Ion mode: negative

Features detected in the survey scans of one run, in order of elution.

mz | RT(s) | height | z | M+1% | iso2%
561.329 | 374 | 1.0e1 | - | - | -
162.982 | 374 | 1.0e1 | - | - | -
736.069 | 375 | 1.3e1 | - | - | -
125.872 | 375 | 1.1e1 | - | - | -
217.865 | 376 | 8.4e0 | - | - | -
691.107 | 376 | 1.9e1 | - | - | -
736.097 | 376 | 1.0e1 | - | - | -
137.008 | 377 | 4.2e1 | - | - | -
102.949 | 377 | 2.6e1 | - | - | -
521.334 | 377 | 1.8e1 | - | - | -
520.319 | 377 | 3.5e1 | - | - | -
206.973 | 378 | 1.9e1 | - | - | -
190.930 | 378 | 1.1e1 | - | - | -
613.154 | 378 | 9.6e0 | - | - | -
218.867 | 378 | 8.1e0 | - | - | -
731.209 | 378 | 3.0e0 | - | - | -
118.996 | 379 | 9.1e0 | - | - | -
739.236 | 379 | 5.1e0 | - | - | -
162.980 | 380 | 1.6e1 | - | - | -
610.067 | 380 | 1.1e1 | - | - | -
661.246 | 380 | 1.0e1 | - | - | -
100.929 | 381 | 1.5e1 | - | - | -
555.310 | 381 | 6.1e0 | - | - | -
179.108 | 381 | 2.6e1 | - | - | -
117.925 | 381 | 1.5e1 | - | - | -
691.086 | 381 | 9.1e0 | - | - | -
469.172 | 382 | 2.3e1 | - | - | -
173.871 | 382 | 1.3e1 | - | - | -
146.936 | 382 | 1.3e1 | - | - | -
640.114 | 382 | 3.9e1 | - | - | -
595.108 | 382 | 1.6e1 | - | - | -
183.011 | 382 | 1.5e1 | - | - | -
939.340 | 382 | 4.1e0 | - | - | -
641.113 | 383 | 3.2e1 | - | - | -
146.943 | 383 | 1.1e1 | - | - | -
217.863 | 383 | 8.1e0 | - | - | -
135.121 | 383 | 7.1e0 | - | - | -
453.227 | 383 | 6.1e0 | - | - | -
123.903 | 383 | 5.7e0 | - | - | -
936.373 | 383 | 3.0e0 | - | - | -
